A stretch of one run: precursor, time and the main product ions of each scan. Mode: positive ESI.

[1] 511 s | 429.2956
strong (>30%): 429.296
medium (5-30%): 402.851 334.267 201.819 135.100 120.066 110.042
weak (<5%): 427.300 399.081 390.078 365.229 223.087 203.163 197.124 182.079 171.104 166.147 160.107 158.093 152.145 136.103 95.066

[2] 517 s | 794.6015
strong (>30%): 184.062
medium (5-30%): 794.610 792.579 737.546 736.537 735.526 725.565 668.480 606.550 605.544 459.266 411.185 352.273 200.846 194.991 185.097 185.065 184.167 169.149 146.968 98.943 96.067

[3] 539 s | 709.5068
strong (>30%): 377.238 365.296 184.062
medium (5-30%): 707.502 647.447 534.352 378.244 366.297 365.130 364.428 351.285 310.097 308.115 302.007 256.955 234.018 203.171 191.172 185.068 160.187 140.131 106.953

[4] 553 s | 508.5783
strong (>30%): 508.576
medium (5-30%): 505.353 475.273 474.185 460.302 424.177 421.186 392.347 377.196 364.219 352.225 300.793 284.343 284.283 266.195 256.283 184.057 173.115 161.029 85.080
weak (<5%): 360.315 126.169

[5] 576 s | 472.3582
strong (>30%): 153.042
medium (5-30%): 429.216 417.095 362.294 350.291 312.127 283.181 279.118 270.154 233.109 215.049 195.045 171.055 161.026 155.043 154.044 125.042 111.060 103.986 97.048 95.064 65.889

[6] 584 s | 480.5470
strong (>30%): 480.548
medium (5-30%): 478.334 464.526 418.282 411.738 405.926 391.765 337.091 326.345 312.163 309.016 299.048 256.296 251.185 226.251 206.804 206.069 176.052 162.037 151.056
weak (<5%): 284.324 228.254

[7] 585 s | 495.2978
strong (>30%): 495.295
medium (5-30%): 363.190 362.197 328.665 181.860 167.981
weak (<5%): 310.833 306.130 305.115 242.276 240.143 237.136 184.878 184.116 179.101 178.923 175.098 168.067 163.099 162.042 147.001 100.064

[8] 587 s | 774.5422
strong (>30%): 184.062
medium (5-30%): 774.538 772.612 772.535 732.503 731.491 729.481 630.541 592.531 463.221 390.278 390.247 389.311 387.285 385.264 361.270 195.003 189.064 185.066 163.999 98.963 86.080

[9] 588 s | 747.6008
strong (>30%): 184.062
medium (5-30%): 606.550 605.544 604.539 603.527 361.265 186.067 185.065
weak (<5%): 563.510 548.333 387.283 312.257 310.296 217.176 185.118 182.029 149.130 147.112 123.097 105.057 97.089 86.077

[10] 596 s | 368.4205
strong (>30%): 368.421
medium (5-30%): 350.138 324.323 285.132 281.158 268.103 267.182 254.085 251.096 247.037 230.099 227.123 225.090 213.107 191.084 189.017 184.964 184.880 175.024 124.063 107.031 80.928

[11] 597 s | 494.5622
strong (>30%): 494.563
medium (5-30%): 479.316 452.361 447.525 365.169 359.734 320.848 284.803 278.003 270.307 242.267 210.156 208.881 203.041 184.881 175.021 155.140 148.914 141.973 127.131 91.035 87.956

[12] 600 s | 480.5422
strong (>30%): 480.542
medium (5-30%): 466.334 373.296 366.799 358.192 337.101 330.888 263.258 256.298 256.255 256.082 228.254 228.217 225.224 205.122 198.175 184.877 175.034 152.006 136.983 111.852 107.952

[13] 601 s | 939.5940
strong (>30%): 939.592
medium (5-30%): 937.645 935.626 924.492 873.665 869.680 775.530 768.535 694.372 676.365 639.303 637.299 582.256 581.231 528.299 527.297 473.237 471.228 415.170 353.879 345.227 290.938

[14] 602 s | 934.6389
strong (>30%): 749.426 732.415 693.359 638.298 637.297 581.236 528.302 527.294 471.232 415.170
medium (5-30%): 876.672 731.414 695.357 694.370 693.450 677.351 675.347 620.300 583.355 582.246 472.234 416.174

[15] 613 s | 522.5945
strong (>30%): 522.596
medium (5-30%): 519.341 481.512 480.512 457.309 381.329 311.345 311.295 285.132 270.301 268.963 230.959 225.061 221.106 213.112 190.011 184.076 172.963 167.025 158.950 134.014 125.113

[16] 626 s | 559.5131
strong (>30%): 559.514
medium (5-30%): 557.490 557.446 557.265 552.615 393.197 383.210 305.173 299.119 291.864 282.262 252.870 246.035 245.181 236.117 226.937 220.943 216.910 209.099 184.883 176.054 87.024

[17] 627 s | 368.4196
strong (>30%): 368.419
medium (5-30%): 353.139 341.301 324.312 299.739 283.155 282.195 268.256 267.104 243.137 235.120 226.117 224.226 213.042 200.193 197.130 184.880 171.044 168.890 158.987 136.071 134.985

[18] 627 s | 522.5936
strong (>30%): 522.595
medium (5-30%): 520.603 520.563 519.367 481.514 480.579 480.507 480.426 357.313 327.211 305.938 299.343 298.298 270.301 190.892 184.165 176.065 158.956 152.953 152.141 124.955 103.994

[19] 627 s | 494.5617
strong (>30%): 494.562
medium (5-30%): 482.254 447.125 380.084 357.137 307.111 305.177 299.150 254.038 251.182 242.285 230.974 227.003 196.857 192.033 184.878 176.052 111.000 110.082 104.984 87.026 80.930

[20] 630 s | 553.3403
strong (>30%): 551.631 550.629 499.281 498.278 497.279 441.214
medium (5-30%): 551.398 550.213 544.191 460.213 442.227 381.159 373.160 366.154 363.176 309.115 296.301 254.283 242.840 189.067 182.064 161.956

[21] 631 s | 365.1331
strong (>30%): 363.227 363.155 325.226 325.190 320.172 301.145 270.213 267.111 265.143 247.047 232.130 226.950 210.122 199.084 184.877 162.042 161.004 146.053 144.130 131.071 118.992 113.039

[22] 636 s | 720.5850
strong (>30%): 184.063
medium (5-30%): 718.797 603.416 500.313 440.853 390.788 343.017 311.288 295.086 257.050 254.884 233.166 221.073 210.874 205.906 200.114 185.062 183.165 157.890 134.000 119.074 105.049

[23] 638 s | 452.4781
strong (>30%): 452.477
medium (5-30%): 417.164 412.491 396.219 360.850 337.097 333.305 280.991 258.256 256.254 244.829 229.231 228.224 226.244 200.190 184.883 178.888 176.062 147.916 144.125 142.886 98.965

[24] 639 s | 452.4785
strong (>30%): 452.478
medium (5-30%): 446.531 397.205 385.037 349.161 325.985 324.308 317.276 312.328 256.263 254.044 247.193 244.988 228.224 218.911 214.108 184.877 145.923 136.986 134.986 132.974 89.998

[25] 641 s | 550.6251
strong (>30%): 550.621
medium (5-30%): 548.607 544.931 524.695 509.197 481.320 337.097 313.287 296.333 280.178 270.958 253.883 246.069 233.155 184.877 177.053 149.006 146.996 134.994 133.076 89.042 80.930

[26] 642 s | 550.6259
strong (>30%): 550.625
medium (5-30%): 501.529 496.581 492.514 364.773 340.772 314.904 282.302 254.269 233.017 218.909 213.913 190.023 160.019 158.949 152.067 147.001 134.987 129.974 128.052 72.019 64.916

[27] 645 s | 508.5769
strong (>30%): 508.576
medium (5-30%): 505.511 505.390 505.320 492.540 471.345 377.831 341.175 337.095 256.298 256.259 252.291 246.065 237.028 216.909 202.896 195.965 184.874 176.055 162.987 160.023 89.001

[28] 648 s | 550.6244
strong (>30%): 550.627
medium (5-30%): 494.554 469.371 451.258 385.217 372.180 323.213 317.060 305.135 284.911 270.314 270.137 256.016 230.977 191.010 176.053 170.948 166.050 162.981 147.002 119.068 90.963

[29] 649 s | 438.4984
strong (>30%): 438.502
medium (5-30%): 374.142 287.045 280.122 273.139 271.138 270.307 255.046 251.040 243.218 233.009 228.224 227.201 215.075 202.212 184.887 176.056 170.088 142.922 126.037 107.979 93.047

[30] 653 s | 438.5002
strong (>30%): 438.499
medium (5-30%): 436.277 435.798 399.201 369.979 368.783 368.184 353.170 335.210 309.160 242.279 228.218 216.916 200.846 191.092 176.050 142.144 132.976 131.044 103.992 96.903 82.926

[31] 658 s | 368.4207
strong (>30%): 368.419
medium (5-30%): 366.365 354.118 324.323 284.279 284.199 284.172 271.163 247.862 237.108 222.126 213.106 197.124 183.173 183.149 181.067 142.881 131.046 103.998 97.061 96.073 95.068

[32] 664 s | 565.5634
strong (>30%): 310.303 285.285 284.285 282.273
medium (5-30%): 563.608 562.575 498.274 435.224 371.154 327.331 309.324 299.296 293.289 283.293 281.286 258.001 233.008 203.052 162.049 158.949 134.988 125.057

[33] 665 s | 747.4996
strong (>30%): 747.502 184.061
medium (5-30%): 745.535 704.466 688.469 609.541 483.463 411.309 397.311 352.885 269.094 265.239 251.084 233.069 233.015 226.951 208.878 205.097 187.068 163.104 103.992 89.050

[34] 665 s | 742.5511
strong (>30%): 270.098 269.096 251.085 184.061
medium (5-30%): 697.498 687.478 683.506 683.467 603.516 379.924 365.221 326.915 315.961 308.146 288.873 270.971 266.837 243.928 151.061 134.005 106.045 89.025

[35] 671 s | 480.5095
strong (>30%): 480.511
medium (5-30%): 447.133 445.319 435.196 421.226 402.995 337.096 299.264 282.265 261.124 250.967 236.014 210.133 200.193 198.848 165.055 158.953 134.076 133.098 129.863 124.076 90.959

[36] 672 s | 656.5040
strong (>30%): 225.065
medium (5-30%): 580.626 338.204 300.900 274.030 265.121 254.818 252.955 243.078 226.946 225.094 218.907 217.092 216.914 189.036 179.076 177.101 155.145 135.010 134.989 107.055 82.922

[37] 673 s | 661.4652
strong (>30%): 661.465 225.070
medium (5-30%): 659.496 658.496 601.442 549.341 489.317 429.884 429.150 419.203 282.289 261.960 253.918 244.836 226.077 224.054 207.052 190.010 179.058 162.985 153.042 147.006

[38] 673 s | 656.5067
strong (>30%): 225.068
medium (5-30%): 601.446 546.375 397.122 331.128 265.120 264.109 243.075 233.070 226.947 226.071 216.919 207.075 207.053 197.100 197.067 184.880 179.064 152.062 150.185 115.065 89.042

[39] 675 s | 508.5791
strong (>30%): 508.576
medium (5-30%): 506.469 485.209 381.383 371.162 326.211 302.273 284.883 284.336 284.286 282.276 258.269 256.257 255.054 254.282 234.112 221.134 186.921 168.023 158.951 128.933 110.078

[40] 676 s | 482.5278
strong (>30%): 482.525 480.511
medium (5-30%): 477.707 402.990 381.317 337.105 329.126 286.304 282.302 281.294 260.848 257.258 256.261 254.274 230.237 228.221 218.900 160.024 158.949 132.976 88.060 68.080

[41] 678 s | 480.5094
strong (>30%): 480.512
medium (5-30%): 464.518 355.167 335.206 286.029 282.304 273.106 258.269 254.278 228.228 227.210 218.021 202.031 200.188 184.885 176.052 170.997 160.015 137.042 94.045 90.959 82.924

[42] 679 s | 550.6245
strong (>30%): 550.625
medium (5-30%): 460.822 320.140 297.142 288.117 283.275 282.309 268.298 247.012 240.257 216.907 201.100 195.971 175.027 162.035 158.944 147.003 124.028 107.977 104.000 90.957 85.023

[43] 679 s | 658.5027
strong (>30%): 658.499 225.065
medium (5-30%): 550.340 547.387 546.367 489.314 350.213 327.200 261.140 226.941 223.093 216.910 207.054 190.010 179.061 166.932 164.063 163.062 143.036 124.072 90.961 80.930

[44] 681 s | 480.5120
strong (>30%): 480.513
medium (5-30%): 464.520 422.195 337.099 284.287 257.271 256.257 254.281 243.274 239.287 235.126 228.226 227.248 216.912 214.016 180.026 162.840 158.952 123.104 123.064 113.077 104.986

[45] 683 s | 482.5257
strong (>30%): 482.521 480.510 256.256
medium (5-30%): 284.333 255.282 247.137 242.849 228.228 227.240 193.021 166.086 163.035 162.986 160.024 151.098 134.999 133.079 115.060 113.047 106.048 100.002 90.959

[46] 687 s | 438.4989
strong (>30%): 438.498
medium (5-30%): 380.122 373.147 371.199 305.038 233.103 233.018 214.238 208.163 184.880 184.005 177.100 176.056 165.001 162.985 134.990 134.072 109.083 103.992 90.955 85.085 80.928

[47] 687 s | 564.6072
strong (>30%): 564.603 562.585 327.329 284.290 282.271 281.290
medium (5-30%): 429.900 401.946 390.993 309.329 302.198 299.299 285.295 282.309 282.062 226.947 216.916 176.056 152.104 123.042 90.958 87.026

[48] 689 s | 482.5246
strong (>30%): 482.526 480.510
medium (5-30%): 480.831 430.840 423.224 337.096 310.342 284.263 282.305 269.883 254.275 250.914 242.282 230.231 228.221 184.880 168.069 167.992 147.002 134.003 90.958 86.043

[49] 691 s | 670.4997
strong (>30%): 670.503 134.005
medium (5-30%): 558.378 494.581 447.263 446.252 415.951 373.162 344.857 295.083 284.298 278.125 276.112 270.968 269.984 263.052 248.949 243.928 226.940 193.142 134.985 89.061

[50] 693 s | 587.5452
strong (>30%): 587.548
medium (5-30%): 471.311 386.947 363.188 335.152 313.052 289.174 257.995 256.869 255.288 225.159 223.111 207.954 197.994 190.022 172.039 162.039 158.950 147.000 134.990 130.076 87.959

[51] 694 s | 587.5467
strong (>30%): 587.545
medium (5-30%): 585.994 533.332 476.348 405.977 330.022 329.148 302.955 284.806 268.259 266.828 263.116 232.888 216.915 200.860 179.021 168.028 162.042 158.954 134.003 132.976 101.041

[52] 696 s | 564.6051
strong (>30%): 310.303 309.319 284.289 282.272 158.953
medium (5-30%): 562.628 562.589 520.569 515.311 341.220 327.335 311.306 299.300 285.289 283.279 282.305 281.292 268.301 226.942 168.021 162.032 148.000

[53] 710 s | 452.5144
strong (>30%): 452.514
medium (5-30%): 450.979 450.397 437.443 318.985 315.123 309.180 295.155 271.312 256.289 219.112 218.909 216.913 195.957 195.095 163.058 148.919 125.084 109.098 90.959 86.088 80.930

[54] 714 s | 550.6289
strong (>30%): 550.625
medium (5-30%): 547.342 472.167 466.495 380.177 306.142 283.804 262.144 234.928 233.018 232.127 231.092 226.962 218.912 200.998 195.963 194.119 194.006 176.055 120.971 96.903 90.961

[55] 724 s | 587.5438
strong (>30%): 587.547
medium (5-30%): 585.316 326.215 322.967 296.889 282.279 263.943 255.062 226.942 218.910 216.913 208.875 203.132 200.953 176.051 173.109 158.952 132.975 129.974 124.070 107.041 90.956

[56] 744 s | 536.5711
strong (>30%): 536.574 299.303 282.271
medium (5-30%): 533.392 505.096 499.243 493.538 490.241 451.026 418.241 366.777 348.953 300.296 283.278 282.984 281.287 252.962 244.951 240.253 226.943 196.862 175.040

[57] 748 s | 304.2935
strong (>30%): 304.292
medium (5-30%): 285.122 276.332 233.091 213.242 213.080 212.229 204.079 203.078 202.090 183.103 165.124 160.076 151.000 149.098 144.079 113.043 92.054 91.035 80.045 71.031 48.062

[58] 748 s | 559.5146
strong (>30%): 559.513 226.942 162.980 90.956
medium (5-30%): 453.257 415.193 359.179 305.159 296.971 284.809 281.274 264.851 258.979 252.008 245.131 230.983 218.910 216.909 172.963 162.036 107.952 104.992

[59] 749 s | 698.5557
strong (>30%): 327.137 309.129 253.062 216.908 181.037
medium (5-30%): 560.498 356.952 339.281 288.946 271.072 254.067 235.052 226.937 225.074 209.074 207.052 181.078 179.061 162.029 147.003 106.979 90.959

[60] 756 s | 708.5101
strong (>30%): 664.451 663.454 608.385 607.388 551.331 495.263
medium (5-30%): 708.517 665.462 553.328 552.326 496.262 449.284 439.207 414.845 410.854 380.956 329.125 291.992 260.954 216.914 187.939 146.996

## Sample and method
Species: Homo sapiens
MS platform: maXis
Preparation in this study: Sputum thawed, extracted with ethyl acetate/methanol or ethanol, diluted in methanol with ampicillin standard; UPLC Kinetex C18 column, 0.1% formic acid water/acetonitrile gradient, Bruker maXis impact qTOF.
This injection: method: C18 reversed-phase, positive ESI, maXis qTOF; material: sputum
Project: Cross Sectional CF Sputum Samples
Keywords: cystic fibrosis, sputum
Accession: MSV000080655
